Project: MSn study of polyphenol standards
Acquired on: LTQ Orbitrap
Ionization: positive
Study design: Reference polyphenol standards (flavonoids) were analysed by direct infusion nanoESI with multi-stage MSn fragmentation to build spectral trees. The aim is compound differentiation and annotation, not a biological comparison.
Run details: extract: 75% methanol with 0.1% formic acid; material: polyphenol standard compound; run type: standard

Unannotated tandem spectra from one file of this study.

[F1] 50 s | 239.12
104.048 (16) | 106.064 (35) | 134.059 (100) | 136.074 (2) | 161.069 (2)
205.063 (4) | 222.089 (63)

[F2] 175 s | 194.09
112.884 (2) | 116.048 (5) | 165.068 (10) | 166.074 (2) | 167.084 (100)
177.068 (31) | 178.076 (9)

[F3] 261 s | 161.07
63.949 (3) | 78.918 (3) | 79.114 (3) | 86.949 (3) | 106.064 (32)
107.048 (3) | 107.980 (3) | 108.908 (3) | 115.883 (3) | 116.048 (6)
116.128 (3) | 119.059 (17) | 132.055 (9) | 133.075 (30) | 134.059 (100)
137.917 (3) | 144.043 (6) | 161.069 (32)

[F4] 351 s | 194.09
52.021 (3) | 82.977 (3) | 90.937 (4) | 139.819 (3) | 162.800 (3)
165.069 (4) | 167.084 (100) | 177.068 (20) | 189.119 (3) | 189.136 (4)
189.145 (7) | 189.155 (9) | 189.162 (9) | 189.168 (9) | 189.176 (11)
189.183 (8) | 189.191 (7) | 189.202 (6)

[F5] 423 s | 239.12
104.048 (15) | 106.064 (36) | 134.059 (100) | 136.074 (2) | 161.069 (2)
205.063 (4) | 222.089 (64)

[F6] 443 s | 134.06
51.995 (3) | 53.065 (3) | 65.038 (36) | 71.060 (3) | 84.992 (3)
92.106 (4) | 92.932 (3) | 93.032 (100) | 102.107 (4) | 106.064 (20)
114.026 (3) | 121.107 (3)

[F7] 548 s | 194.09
59.071 (2) | 68.074 (2) | 99.959 (2) | 116.048 (6) | 133.047 (2)
165.068 (9) | 167.084 (100) | 168.841 (2) | 177.068 (30) | 178.076 (9)

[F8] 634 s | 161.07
66.015 (3) | 86.947 (3) | 88.111 (2) | 96.040 (3) | 106.064 (35)
116.048 (6) | 119.059 (17) | 132.056 (7) | 133.075 (32) | 134.059 (100)
138.094 (3) | 144.042 (8) | 144.151 (2) | 150.852 (3) | 161.069 (36)

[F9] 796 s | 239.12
104.048 (15) | 106.064 (35) | 134.059 (100) | 136.074 (2) | 161.069 (2)
205.063 (4) | 222.089 (63)

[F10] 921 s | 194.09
116.048 (5) | 159.000 (2) | 165.068 (8) | 166.860 (2) | 167.084 (100)
177.068 (31) | 178.076 (10)

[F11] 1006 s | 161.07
59.041 (3) | 64.963 (2) | 100.889 (2) | 106.064 (32) | 116.048 (6)
119.059 (18) | 132.055 (7) | 133.075 (30) | 134.059 (100) | 144.043 (7)
147.147 (3) | 161.069 (34)
